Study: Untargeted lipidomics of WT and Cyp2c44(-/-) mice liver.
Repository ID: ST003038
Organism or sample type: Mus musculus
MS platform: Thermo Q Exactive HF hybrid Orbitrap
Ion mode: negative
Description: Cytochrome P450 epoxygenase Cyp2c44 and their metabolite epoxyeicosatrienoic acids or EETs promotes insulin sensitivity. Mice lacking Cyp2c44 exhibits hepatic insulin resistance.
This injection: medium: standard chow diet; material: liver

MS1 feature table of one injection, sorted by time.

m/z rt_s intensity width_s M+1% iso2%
275.150 425 2.3e5 7 - -
213.114 425 2.2e5 59 - -
445.245 425 2.2e5 4 - -
735.578 425 2.2e5 4 - -
705.568 425 2.1e5 7 - -
663.411 426 1.2e6 5 50 -
497.459 426 1.1e6 5 39 -
854.519 426 1.1e6 9 48 -
786.494 426 9.6e5 8 44 -
507.442 426 9.6e5 9 36 -
866.518 426 8.5e5 6 49 -
475.327 426 7.1e5 4 - -
667.479 426 6.6e5 6 41 -
265.148 426 6.1e5 9 - -
555.463 426 6.0e5 9 - -
375.167 426 5.7e5 9 - -
730.466 426 5.5e5 6 - -
345.156 426 5.4e5 8 - -
539.468 426 5.3e5 6 - -
802.493 426 5.2e5 4 - -
665.536 426 5.0e5 9 - -
639.520 426 4.7e5 6 - -
696.424 426 4.3e5 3 56 -
381.338 426 4.3e5 8 - -
822.489 426 4.3e5 6 - -
637.432 426 4.2e5 10 - -
411.349 426 4.1e5 10 - -
721.562 426 4.0e5 10 - -
549.453 426 4.0e5 10 - -
752.452 426 3.8e5 15 - -
299.151 426 3.6e5 12 - -
647.417 426 3.4e5 17 - -
695.546 426 3.3e5 10 - -
551.354 426 3.3e5 5 - -
669.530 426 3.1e5 9 - -
679.551 426 2.9e5 12 - -
597.509 426 2.9e5 9 - -
848.509 426 2.9e5 5 - -
315.110 426 2.9e5 10 - -
313.167 426 2.8e5 10 - -
347.172 426 2.7e5 10 - -
768.482 426 2.7e5 27 - -
297.154 426 2.7e5 5 - -
725.558 426 2.7e5 13 - -
447.225 426 2.5e5 7 - -
363.167 426 2.0e5 6 - -
821.518 427 1.2e6 12 - -
842.518 427 1.1e6 6 43 22
299.260 427 9.4e5 8 - -
670.409 427 8.2e5 6 - -
311.170 427 6.9e5 8 - -
623.416 427 6.1e5 8 - -
497.350 427 5.3e5 7 - -
325.185 427 5.2e5 8 - -
893.540 427 5.1e5 9 - -
850.524 427 3.5e5 4 - -
924.561 427 2.8e5 9 - -
473.283 427 2.8e5 12 - -
293.179 427 2.6e5 13 - -
896.530 428 1.0e6 5 52 -
870.553 428 3.0e5 15 - -
533.292 429 1.0e6 4 32 -
734.504 429 9.8e5 5 45 -
1083.717 429 5.8e5 4 - -
1069.736 429 2.6e5 5 - -
202.951 429 1.6e5 7 - -
738.472 430 1.3e6 8 43 -
863.487 430 1.0e6 5 55 -
900.564 430 7.5e5 13 53 -
619.421 430 7.4e5 6 - -
214.969 430 5.3e5 11 - -
439.416 431 6.3e5 7 31 -
800.510 431 4.6e5 7 51 -
981.520 431 2.5e5 14 49 -
819.523 431 2.0e5 6 - -
473.377 431 1.9e5 9 - -
653.384 431 1.9e5 8 - -
808.477 432 1.3e6 6 48 -
437.328 432 8.9e5 4 - -
507.442 432 5.9e5 8 - -
764.488 432 4.1e5 9 63 -
307.265 432 3.7e5 7 - -
883.513 432 1.7e5 9 - -
802.527 433 1.2e6 6 49 -
873.514 433 6.2e5 13 49 -
737.598 433 3.9e5 6 - -
451.326 433 3.7e5 6 - -
848.566 433 3.6e5 6 48 -
693.495 433 3.3e5 16 - -
549.490 433 1.8e5 7 - -
905.596 433 1.6e5 11 - -
225.113 433 1.5e5 28 - -
683.546 433 1.4e5 20 - -
869.540 433 1.3e5 6 - -
677.536 433 1.2e5 12 - -
359.136 433 1.0e5 10 - -
915.524 434 1.2e6 6 53 -
789.472 434 9.0e5 6 53 -
805.522 434 7.5e5 7 - -
875.491 434 6.2e5 10 50 -
782.498 434 6.0e5 15 49 20
403.307 434 5.9e5 7 - -
804.509 434 5.8e5 7 - -
780.483 434 4.7e5 7 - -
834.494 434 3.9e5 7 - -
858.514 434 3.6e5 7 55 -
712.457 434 2.6e5 6 - -
828.542 434 2.2e5 9 - -
891.520 434 1.6e5 9 - -
397.296 435 5.8e5 7 - -
889.509 435 3.4e5 8 - -
732.425 435 2.9e5 7 - -
239.093 435 1.7e5 31 - -
383.281 435 1.3e5 6 - -
269.103 435 1.2e5 10 - -
203.056 435 1.2e5 7 - -
897.527 435 1.1e5 9 - -
415.198 435 9.1e4 7 - -
574.415 437 9.1e5 5 - -
369.338 437 8.9e5 5 24 -
472.347 437 7.5e5 5 - -
587.445 437 6.3e5 5 - -
409.297 437 6.0e5 5 - -
245.103 437 5.8e5 5 - -
835.513 437 4.7e5 3 - -
623.525 437 4.6e5 7 47 -
639.404 437 4.4e5 9 38 -
565.520 437 4.2e5 8 - -
539.360 437 3.2e5 7 - -
509.457 437 2.8e5 17 - -
379.286 437 2.7e5 3 - -
802.493 437 2.5e5 8 - -
439.343 437 2.5e5 9 - -
595.530 437 2.4e5 12 - -
657.417 437 2.4e5 5 - -
437.364 437 2.2e5 7 - -
201.113 437 2.2e5 26 - -
666.540 437 2.1e5 14 - -
621.436 437 1.9e5 9 - -
633.511 437 1.9e5 9 - -
511.473 437 1.9e5 5 - -
636.529 437 1.8e5 16 - -
711.577 437 1.7e5 16 - -
243.160 437 1.7e5 13 - -
229.145 437 1.6e5 29 - -
215.129 437 1.6e5 15 - -
483.333 437 1.5e5 9 - -
469.390 437 1.5e5 9 - -
285.207 437 1.5e5 21 - -
215.056 437 1.4e5 7 - -
519.441 437 1.3e5 13 - -
513.344 437 1.3e5 15 - -
469.317 437 1.3e5 26 - -
287.150 437 1.3e5 11 - -
227.129 437 1.3e5 29 - -
779.604 437 1.2e5 18 - -
231.124 437 1.2e5 22 - -
247.083 437 1.2e5 10 - -
654.539 437 1.2e5 12 - -
583.495 437 1.2e5 8 - -
749.594 437 1.2e5 9 - -
271.192 437 1.1e5 29 - -
387.167 437 1.1e5 11 - -
710.566 437 1.1e5 15 - -
682.533 437 1.1e5 14 - -
269.176 437 1.1e5 7 - -
626.507 438 1.0e5 17 - -
681.495 439 2.8e5 8 46 -
872.568 439 2.2e5 8 - -
848.510 439 1.6e5 8 - -
607.421 439 1.2e5 6 - -
859.500 440 7.5e5 6 52 -
922.604 440 7.0e5 5 53 -
714.474 440 3.3e5 6 - -
906.608 440 2.2e5 6 - -
559.451 440 1.1e5 7 - -
576.430 441 8.1e5 8 32 -
948.618 441 7.8e5 5 55 -
846.550 441 6.5e5 5 55 -
911.586 441 5.5e5 19 - -
890.556 441 4.9e5 7 57 -
740.488 441 4.6e5 9 54 -
608.430 441 4.1e5 5 - -
451.416 441 4.1e5 9 34 -
464.351 441 2.4e5 6 - -
932.625 441 2.2e5 7 - -
878.576 441 1.9e5 15 58 -
453.432 441 1.2e5 11 - -
943.575 441 9.2e4 6 - -
861.515 442 1.1e6 10 50 17
620.457 442 4.7e5 6 - -
908.568 442 4.2e5 9 46 -
579.360 442 3.8e5 8 - -
327.291 442 2.6e5 5 - -
301.218 442 9.5e4 19 - -
216.377 443 1.0e6 5 16 -
533.458 443 7.3e5 4 39 -
481.426 443 7.3e5 6 37 -
216.383 443 6.3e5 5 - -
216.627 443 5.4e5 5 - -
965.429 443 5.2e5 3 - -
216.634 443 3.5e5 5 - -
827.528 443 2.3e5 7 - -
638.544 443 2.1e5 7 - -
617.441 443 1.8e5 5 - -
631.422 443 1.6e5 6 - -
566.524 443 1.2e5 6 - -
605.515 443 1.0e5 17 - -
669.529 443 9.5e4 8 - -
648.419 443 9.5e4 5 - -
304.237 443 9.3e4 9 - -
666.466 443 8.9e4 7 - -
693.603 443 8.4e4 5 - -
933.490 445 8.7e5 5 49 16
565.484 445 6.8e5 8 39 -
508.356 445 6.2e5 6 28 -
563.504 445 4.2e5 7 38 -
437.400 445 2.5e5 6 - -
618.441 445 1.6e5 6 - -
691.480 445 1.4e5 7 - -
634.441 445 1.2e5 6 - -
280.237 445 9.4e4 19 - -
510.460 445 9.4e4 10 - -
679.478 445 9.1e4 18 - -
751.574 445 8.7e4 7 - -
539.469 446 7.2e5 9 32 -
873.513 446 6.0e5 5 50 -
746.499 446 4.2e5 7 43 -
465.341 446 1.6e5 5 - -
925.549 446 1.3e5 6 - -
223.134 446 8.0e4 19 - -
910.583 447 1.1e6 18 - -
750.535 447 9.0e5 5 52 -
443.248 447 4.4e5 5 - -
637.468 447 3.8e5 18 45 -
489.253 447 2.9e5 5 - -
602.445 447 1.9e5 6 - -
852.484 448 7.4e5 4 - -
520.378 448 4.1e5 4 - -
655.398 448 2.0e5 4 - -
822.494 448 1.9e5 4 - -
887.541 448 9.2e4 9 - -
259.082 448 8.3e4 6 - -
668.445 449 7.1e5 19 28 -
848.509 449 7.1e5 6 58 -
738.472 449 6.3e5 8 46 -
493.335 449 5.0e5 4 - -
463.416 449 3.5e5 7 - -
641.420 449 3.1e5 6 42 -
547.474 449 2.5e5 7 - -
892.572 450 1.1e6 7 53 -
756.518 450 9.2e5 11 44 -
900.566 450 5.2e5 3 - -
854.558 450 4.2e5 9 46 -
355.286 450 3.4e5 4 - -
936.619 450 3.0e5 6 53 -
740.487 450 2.9e5 8 - -
877.545 450 2.1e5 3 78 -
714.476 450 1.4e5 7 64 -
859.502 450 1.3e5 4 - -
896.567 450 1.1e5 7 - -
772.514 451 1.1e6 10 43 -
728.488 451 9.1e5 4 39 -
580.503 451 3.0e5 16 - -
962.635 451 2.9e5 6 56 -
756.482 451 2.7e5 10 69 -
501.409 451 2.1e5 7 - -
200.120 451 1.0e5 20 - -
880.574 451 1.0e5 7 - -
926.578 453 7.2e5 5 54 -
752.488 453 6.5e5 6 38 -
553.485 453 6.1e5 15 43 -
467.447 453 4.8e5 9 39 -
908.567 453 4.1e5 8 - -
497.349 453 3.3e5 5 - -
635.416 453 2.7e5 6 - -
950.570 453 1.2e5 8 - -
898.545 453 1.2e5 8 - -
729.443 453 9.9e4 7 - -
905.595 453 9.3e4 9 - -
815.529 454 7.7e5 10 - -
629.420 454 6.0e5 4 - -
924.561 454 3.9e5 6 - -
381.302 454 3.1e5 6 - -
758.498 455 8.2e5 9 51 20
731.507 455 5.5e5 5 - -
605.406 455 3.9e5 7 - -
204.377 455 3.7e5 7 - -
880.535 455 3.5e5 5 - -
204.383 455 2.4e5 6 - -
204.627 455 1.9e5 6 - -
591.427 455 1.3e5 6 - -
204.634 455 1.2e5 6 - -
304.237 455 9.0e4 6 - -
697.520 455 8.3e4 4 - -
606.383 456 7.8e5 7 - -
766.504 456 7.6e5 13 - -
800.509 456 7.5e5 4 - -
546.420 456 6.5e5 6 - -
490.358 456 5.3e5 6 35 -
885.490 456 4.5e5 4 55 -
848.564 456 2.1e5 6 - -
891.558 456 1.6e5 5 - -
620.533 456 1.4e5 4 - -
811.496 456 1.2e5 6 - -
691.444 456 9.8e4 9 - -
770.499 457 9.3e5 8 - -
888.596 457 8.2e5 13 60 19
873.514 457 5.6e5 11 - -
725.451 457 1.2e5 4 - -
786.494 457 1.1e5 4 - -
663.448 457 9.8e4 6 - -
790.568 458 1.0e6 4 53 -
836.508 458 8.0e5 7 54 -
914.615 458 7.3e5 7 57 -
641.420 458 6.2e5 7 - -
879.504 458 4.6e5 5 - -
782.497 458 4.5e5 7 - -
865.545 458 2.5e5 5 - -
728.488 459 9.0e5 7 42 -
830.557 459 9.0e5 7 41 26
576.431 459 5.1e5 6 - -
570.420 459 4.9e5 5 - -
855.520 459 2.4e5 7 - -
781.619 459 1.4e5 30 - -
767.486 460 1.2e6 5 53 -
651.484 460 9.9e5 14 44 -
355.286 460 9.3e5 3 - -
273.098 460 9.0e5 6 - -
245.103 460 9.0e5 5 - -
651.556 460 8.5e5 6 44 -
231.088 460 8.5e5 5 - -
579.500 460 8.3e5 8 - -
549.490 460 8.2e5 5 50 -
667.479 460 7.4e5 7 43 -
369.302 460 7.3e5 4 - -
792.484 460 7.3e5 4 - -
693.495 460 7.1e5 6 40 -
804.482 460 6.7e5 3 - -
620.457 460 6.6e5 3 - -
567.500 460 6.5e5 5 33 -
695.510 460 6.2e5 12 47 -
665.572 460 5.6e5 7 36 -
539.505 460 5.4e5 9 40 -
808.514 460 5.4e5 5 - -
649.542 460 5.2e5 6 45 -
669.495 460 5.2e5 13 41 -
289.130 460 5.0e5 6 - -
287.114 460 4.9e5 6 - -
331.141 460 4.7e5 5 - -
558.420 460 4.7e5 3 - -
875.528 460 4.5e5 5 - -
271.119 460 4.2e5 5 - -
409.369 460 4.2e5 3 - -
315.146 460 4.1e5 5 - -
257.103 460 4.0e5 13 - -
841.544 460 4.0e5 11 - -
832.519 460 4.0e5 4 - -
693.567 460 3.9e5 7 53 -
723.578 460 3.9e5 6 - -
329.161 460 3.8e5 5 - -
301.130 460 3.8e5 5 - -
810.529 460 3.8e5 6 - -
419.193 460 3.8e5 5 - -
359.172 460 3.7e5 5 - -
619.531 460 3.6e5 10 - -
255.088 460 3.6e5 5 - -
361.151 460 3.4e5 6 - -
387.203 460 3.3e5 7 - -
303.109 460 3.3e5 7 - -
403.198 460 3.2e5 5 - -
663.557 460 3.2e5 5 - -
343.140 460 3.1e5 4 - -
259.082 460 3.0e5 6 - -
327.146 460 2.9e5 5 - -
389.183 460 2.9e5 6 - -
315.110 460 2.9e5 6 - -
317.161 460 2.9e5 5 - -
695.582 460 2.9e5 12 - -
551.505 460 2.9e5 20 - -
285.098 460 2.8e5 6 - -
299.114 460 2.8e5 5 - -
359.136 460 2.8e5 6 - -
439.380 460 2.7e5 6 - -
417.177 460 2.7e5 5 - -
373.188 460 2.7e5 5 - -
357.156 460 2.6e5 11 - -
299.187 460 2.6e5 9 - -
293.179 460 2.6e5 7 - -
611.525 460 2.5e5 22 - -
243.088 460 2.5e5 7 - -
681.566 460 2.5e5 6 - -
373.151 460 2.4e5 5 - -
203.056 460 2.4e5 4 - -
269.103 460 2.4e5 6 - -
431.193 460 2.4e5 6 - -
275.114 460 2.4e5 6 - -
313.166 460 2.4e5 11 - -
675.557 460 2.4e5 5 - -
537.454 460 2.4e5 7 - -
